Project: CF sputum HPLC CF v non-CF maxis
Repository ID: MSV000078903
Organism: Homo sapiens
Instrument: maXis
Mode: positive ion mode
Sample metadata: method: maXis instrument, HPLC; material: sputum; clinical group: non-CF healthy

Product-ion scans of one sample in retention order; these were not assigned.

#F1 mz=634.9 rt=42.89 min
SHORT, below 5% at m/z 229.0, 294.9, 430.9.
MEDIUM, 5-30% at m/z 159.0, 362.9.
TALL, above 30% of base peak at m/z 227.0.

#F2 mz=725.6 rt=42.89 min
SHORT, below 5% at m/z 206.1, 430.9, 453.2, 453.2.
MEDIUM, 5-30% at m/z 130.0, 147.0, 159.0, 160.0, 169.1, 220.2, 227.0, 266.0, 271.0, 301.1, 339.3, 362.9, 365.1, 380.7, 397.3, 493.2, 520.5, 543.5, 544.5, 583.5, 591.5, 597.1, 612.9, 655.6, 668.5, 686.5, 687.5, 721.6.
TALL, above 30% of base peak at m/z 542.5, 666.5, 667.5, 725.6.

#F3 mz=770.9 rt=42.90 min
SHORT, below 5% at m/z 64.5, 91.0, 121.0, 130.0, 149.4, 159.0, 164.0, 174.1, 187.0, 206.9, 212.4, 226.3, 228.0, 229.0, 230.1, 295.9, 319.3, 326.8, 362.6, 363.9, 364.9, 367.2, 432.9, 457.3, 460.3, 487.2, 625.5, 634.9, 770.5.
MEDIUM, 5-30% at m/z 294.9, 431.9, 498.9, 566.9.
TALL, above 30% of base peak at m/z 227.0, 362.9, 430.9.

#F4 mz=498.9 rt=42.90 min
SHORT, below 5% at m/z 100.1, 160.0, 175.0, 177.1, 183.0, 202.5, 227.9, 229.0, 254.3, 315.2, 321.2, 331.3, 362.9, 495.6, 497.3, 497.4.
MEDIUM, 5-30% at m/z 91.0, 161.0.
TALL, above 30% of base peak at m/z 159.0, 227.0.

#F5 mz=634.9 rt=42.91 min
SHORT, below 5% at m/z 160.0, 229.0, 251.1.
MEDIUM, 5-30% at m/z 159.0, 228.0, 294.9, 362.9.
TALL, above 30% of base peak at m/z 227.0.

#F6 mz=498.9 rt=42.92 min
SHORT, below 5% at m/z 79.8, 116.2, 150.0, 152.2, 156.1, 158.7, 158.9, 160.0, 161.0, 191.1, 205.1, 228.0, 228.0, 236.3, 243.2, 270.3, 299.1, 381.3, 413.2, 435.9, 454.2, 497.3, 497.4, 499.3.
MEDIUM, 5-30% at m/z 91.0, 162.6.
TALL, above 30% of base peak at m/z 159.0, 227.0.

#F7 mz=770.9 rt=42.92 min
SHORT, below 5% at m/z 87.3, 130.0, 215.1, 228.0, 229.0, 266.0, 295.9, 352.9, 354.1, 361.0, 363.9, 385.3, 396.1, 430.3, 430.8, 431.9, 498.9, 503.2, 524.3, 548.4, 566.9, 567.9, 626.5, 634.9, 705.5, 708.8, 770.5.
MEDIUM, 5-30% at m/z 159.0, 294.9.
TALL, above 30% of base peak at m/z 227.0, 362.9, 430.9.

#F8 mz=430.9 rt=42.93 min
SHORT, below 5% at m/z 429.3.
MEDIUM, 5-30% at m/z 65.0, 91.0, 111.5, 160.0, 161.0, 177.0, 188.1, 213.2, 227.0, 229.0, 309.3, 311.3, 373.2, 393.3, 429.4, 431.3.
TALL, above 30% of base peak at m/z 159.0.

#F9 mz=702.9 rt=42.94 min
SHORT, below 5% at m/z 125.0, 186.1, 363.9, 364.9, 382.3, 431.9, 432.9, 566.9, 645.4, 702.9.
MEDIUM, 5-30% at m/z 159.0, 185.1, 294.9, 362.9, 498.9.
TALL, above 30% of base peak at m/z 184.1, 227.0, 430.9.

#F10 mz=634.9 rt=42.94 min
SHORT, below 5% at m/z 228.0, 294.9, 430.9.
MEDIUM, 5-30% at m/z 159.0, 362.9.
TALL, above 30% of base peak at m/z 227.0.

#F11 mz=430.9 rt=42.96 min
SHORT, below 5% at m/z 126.8, 155.0, 158.9, 393.3, 428.4, 429.3.
MEDIUM, 5-30% at m/z 91.0, 155.7, 158.7, 160.0.
TALL, above 30% of base peak at m/z 159.0, 227.0.

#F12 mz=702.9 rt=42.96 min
SHORT, below 5% at m/z 75.4, 125.0, 159.0, 228.0, 431.9, 432.9, 498.9, 566.9, 634.5, 702.9.
MEDIUM, 5-30% at m/z 185.1, 227.0, 294.9, 363.9.
TALL, above 30% of base peak at m/z 184.1, 362.9, 430.9.

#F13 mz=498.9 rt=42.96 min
SHORT, below 5% at m/z 49.4, 121.0, 122.6, 158.1, 158.9, 229.0, 231.9, 351.3, 371.3.
MEDIUM, 5-30% at m/z 91.0, 160.0, 175.0, 217.2, 228.0, 231.0, 497.4.
TALL, above 30% of base peak at m/z 159.0, 227.0.

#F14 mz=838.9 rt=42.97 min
SHORT, below 5% at m/z 130.0, 188.5, 226.9, 228.0, 229.0, 231.1, 263.1, 266.0, 271.0, 283.3, 284.3, 361.8, 365.9, 371.7, 469.9, 593.4, 634.9, 645.4, 702.9, 735.9, 759.4.
MEDIUM, 5-30% at m/z 159.0, 193.1, 294.9, 363.9, 364.9, 431.9, 432.9, 498.9, 500.9, 566.9, 770.9.
TALL, above 30% of base peak at m/z 227.0, 362.9, 430.9.

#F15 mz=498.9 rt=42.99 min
SHORT, below 5% at m/z 80.9, 81.7, 118.0, 121.0, 129.4, 158.5, 159.4, 175.0, 226.7, 226.9, 231.9, 241.2, 241.3, 271.3, 287.2, 349.5, 458.4, 495.6, 499.2.
MEDIUM, 5-30% at m/z 91.0, 160.0, 161.0, 226.8, 228.0, 496.6.
TALL, above 30% of base peak at m/z 159.0, 227.0.

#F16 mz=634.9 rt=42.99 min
SHORT, below 5% at m/z 91.0, 229.0.
MEDIUM, 5-30% at m/z 159.0, 228.0, 294.9, 362.9, 430.9.
TALL, above 30% of base peak at m/z 227.0.

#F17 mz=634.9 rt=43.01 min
SHORT, below 5% at m/z 229.0, 294.9, 430.9.
MEDIUM, 5-30% at m/z 159.0, 228.0, 362.9.
TALL, above 30% of base peak at m/z 227.0.

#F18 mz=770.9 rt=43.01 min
SHORT, below 5% at m/z 121.1, 130.0, 161.1, 162.1, 164.0, 186.1, 191.5, 226.2, 226.7, 228.0, 229.0, 233.1, 243.0, 254.2, 269.2, 296.2, 329.3, 334.4, 339.3, 340.3, 362.6, 420.9, 455.3, 626.5, 703.9, 727.5, 728.5.
MEDIUM, 5-30% at m/z 159.0, 294.9, 363.9, 431.9, 498.9, 566.9.
TALL, above 30% of base peak at m/z 227.0, 362.9, 430.9.

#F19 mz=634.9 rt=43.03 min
SHORT, below 5% at m/z 228.0, 229.0, 294.9, 430.9.
MEDIUM, 5-30% at m/z 159.0, 362.9.
TALL, above 30% of base peak at m/z 227.0.

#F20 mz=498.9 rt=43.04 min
SHORT, below 5% at m/z 52.0, 107.3, 161.0, 177.0, 185.0, 228.0, 255.3, 295.0, 495.6.
MEDIUM, 5-30% at m/z 91.0, 150.3, 160.0, 179.0.
TALL, above 30% of base peak at m/z 159.0, 227.0.

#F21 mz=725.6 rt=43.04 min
MEDIUM, 5-30% at m/z 65.0, 123.1, 140.8, 147.0, 165.0, 184.1, 199.0, 201.0, 216.9, 227.0, 266.0, 271.0, 273.0, 311.3, 337.1, 338.1, 362.9, 363.3, 364.9, 397.3, 405.3, 434.9, 470.0, 544.5, 605.9, 608.9, 655.6, 668.5, 669.5, 723.5, 725.7.
TALL, above 30% of base peak at m/z 542.5, 543.5, 666.5, 667.5, 725.6.

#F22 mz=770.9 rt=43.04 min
SHORT, below 5% at m/z 61.5, 65.0, 87.5, 97.6, 135.4, 161.8, 170.2, 205.1, 226.7, 228.0, 271.2, 337.1, 345.0, 347.5, 364.9, 369.2, 383.0, 409.2, 431.9, 499.4, 520.9, 556.9, 702.9, 770.6.
MEDIUM, 5-30% at m/z 159.0, 294.9, 363.9, 498.9, 566.9.
TALL, above 30% of base peak at m/z 227.0, 362.9, 430.9.

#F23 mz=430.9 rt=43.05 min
SHORT, below 5% at m/z 177.1, 185.1, 389.2.
MEDIUM, 5-30% at m/z 55.8, 80.4, 91.0, 92.0, 93.0, 295.1, 309.3, 311.3, 393.3, 429.3.
TALL, above 30% of base peak at m/z 159.0, 227.0.

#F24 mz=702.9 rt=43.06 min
SHORT, below 5% at m/z 68.9, 91.0, 185.1, 296.0, 363.9, 499.9, 566.9, 569.9, 633.5, 645.4, 646.4, 702.6, 702.9.
MEDIUM, 5-30% at m/z 159.0, 294.9, 431.9, 498.9.
TALL, above 30% of base peak at m/z 184.1, 227.0, 362.9, 430.9.

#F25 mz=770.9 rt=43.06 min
SHORT, below 5% at m/z 103.2, 125.0, 161.0, 195.0, 195.1, 226.5, 226.7, 229.0, 244.7, 246.0, 321.1, 339.1, 354.3, 359.1, 365.2, 385.3, 387.3, 418.9, 431.9, 469.9, 498.9, 502.9, 560.5, 574.9, 590.6, 629.5, 634.9, 703.6, 770.5.
MEDIUM, 5-30% at m/z 159.0, 228.0, 294.9, 364.9, 430.9.
TALL, above 30% of base peak at m/z 227.0, 362.9.

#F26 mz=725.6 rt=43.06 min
SHORT, below 5% at m/z 362.9.
MEDIUM, 5-30% at m/z 95.1, 147.0, 205.2, 206.1, 214.0, 227.0, 294.9, 314.2, 321.2, 369.2, 397.3, 409.3, 430.9, 455.1, 495.3, 520.5, 520.6, 521.5, 543.5, 544.1, 613.1, 665.4, 668.5, 670.5, 685.5, 721.5, 723.6.
TALL, above 30% of base peak at m/z 542.5, 666.5, 667.5, 725.6.

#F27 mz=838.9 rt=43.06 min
SHORT, below 5% at m/z 64.7, 117.1, 130.0, 161.0, 189.5, 205.1, 268.4, 273.7, 296.2, 342.5, 492.4, 499.9, 511.4, 568.9, 612.5, 770.9.
MEDIUM, 5-30% at m/z 102.1, 159.0, 228.0, 266.0, 271.0, 294.9, 363.9, 364.9, 430.8, 431.9, 432.9, 499.9, 566.9, 567.9, 634.9, 702.9.
TALL, above 30% of base peak at m/z 227.0, 362.9, 430.9, 498.9.

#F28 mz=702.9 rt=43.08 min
SHORT, below 5% at m/z 62.4, 72.1, 81.5, 184.0, 198.0, 214.1, 222.8, 228.0, 242.9, 251.1, 266.0, 267.0, 295.1, 363.9, 365.0, 403.8, 404.6, 431.9, 432.9, 498.4, 499.0, 500.9, 566.9, 631.6, 633.5, 646.5, 702.6.
MEDIUM, 5-30% at m/z 159.0, 185.1, 294.9, 498.9, 645.4.
TALL, above 30% of base peak at m/z 184.1, 227.0, 362.9, 430.9.

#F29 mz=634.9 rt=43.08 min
SHORT, below 5% at m/z 228.0, 294.9, 346.2.
MEDIUM, 5-30% at m/z 159.0, 229.0, 362.9, 430.9.
TALL, above 30% of base peak at m/z 227.0.

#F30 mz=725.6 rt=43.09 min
SHORT, below 5% at m/z 520.5.
MEDIUM, 5-30% at m/z 104.1, 121.1, 227.0, 266.0, 313.2, 335.3, 338.1, 339.4, 350.2, 400.3, 409.2, 419.3, 430.9, 434.9, 537.9, 541.2, 544.5, 566.9, 567.3, 608.9, 668.5, 685.4, 685.5, 686.5, 722.3.
TALL, above 30% of base peak at m/z 147.0, 542.5, 543.5, 666.5, 667.5, 725.6.

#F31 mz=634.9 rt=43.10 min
SHORT, below 5% at m/z 228.0, 229.0, 377.3, 430.9.
MEDIUM, 5-30% at m/z 159.0, 294.9, 362.9.
TALL, above 30% of base peak at m/z 227.0.

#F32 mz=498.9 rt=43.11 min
SHORT, below 5% at m/z 90.0, 90.5, 108.5, 109.1, 121.0, 145.6, 160.0, 162.1, 228.0, 229.0, 264.2, 298.9, 301.2, 493.5, 495.6, 496.5, 496.6.
MEDIUM, 5-30% at m/z 91.0, 230.9, 497.4.
TALL, above 30% of base peak at m/z 159.0, 227.0.

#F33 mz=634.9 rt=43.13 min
SHORT, below 5% at m/z 364.9, 396.3, 431.9, 498.9.
MEDIUM, 5-30% at m/z 159.0, 294.9, 363.9, 430.9, 566.9.
TALL, above 30% of base peak at m/z 227.0, 362.9.

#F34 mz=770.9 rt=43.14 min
SHORT, below 5% at m/z 111.1, 119.1, 121.0, 144.8, 195.1, 195.7, 201.0, 206.2, 211.2, 226.8, 244.2, 250.2, 251.2, 266.0, 276.9, 317.2, 362.6, 362.8, 370.2, 385.3, 393.1, 431.9, 432.9, 529.3, 567.9, 606.6, 666.5, 702.9, 727.5.
MEDIUM, 5-30% at m/z 159.0, 228.0, 294.9, 430.9, 566.9.
TALL, above 30% of base peak at m/z 227.0, 362.9.

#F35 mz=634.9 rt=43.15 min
SHORT, below 5% at m/z 91.0, 135.0, 173.0, 430.9.
MEDIUM, 5-30% at m/z 159.0, 228.0, 294.9, 362.9.
TALL, above 30% of base peak at m/z 227.0.

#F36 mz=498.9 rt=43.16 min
SHORT, below 5% at m/z 50.6, 76.1, 117.5, 171.3, 228.0, 229.0, 230.9, 245.0, 284.3, 441.3, 455.2.
MEDIUM, 5-30% at m/z 91.0, 160.0, 177.0, 298.9.
TALL, above 30% of base peak at m/z 159.0, 227.0.

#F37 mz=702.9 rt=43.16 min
SHORT, below 5% at m/z 159.0, 363.9, 432.9, 566.9, 645.4, 645.4, 647.4.
MEDIUM, 5-30% at m/z 185.1, 227.0, 294.9, 431.9, 498.9.
TALL, above 30% of base peak at m/z 184.1, 362.9, 430.9.

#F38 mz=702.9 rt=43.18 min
SHORT, below 5% at m/z 125.0, 135.1, 159.0, 186.1, 228.0, 401.9, 431.9, 432.9, 634.9, 636.9, 645.4, 646.4, 659.5, 701.3, 702.6.
MEDIUM, 5-30% at m/z 185.1, 294.9, 498.9, 566.9.
TALL, above 30% of base peak at m/z 184.1, 227.0, 362.9, 430.9.

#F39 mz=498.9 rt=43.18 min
SHORT, below 5% at m/z 54.6, 123.2, 126.2, 158.7, 160.0, 162.9, 228.0, 229.0, 230.9, 272.3, 295.0, 297.0, 355.3, 373.2, 496.6, 497.3, 499.2.
MEDIUM, 5-30% at m/z 497.4.
TALL, above 30% of base peak at m/z 159.0, 227.0.

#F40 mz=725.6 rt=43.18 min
MEDIUM, 5-30% at m/z 91.0, 133.0, 135.0, 147.0, 159.0, 198.1, 206.1, 227.0, 266.0, 282.2, 311.3, 316.2, 335.2, 337.1, 337.3, 338.1, 338.3, 353.2, 384.2, 397.3, 399.3, 430.9, 543.5, 544.2, 544.5, 625.4, 656.5, 666.7, 668.5, 685.4, 689.1, 723.4.
TALL, above 30% of base peak at m/z 542.5, 666.5, 667.5, 725.6.
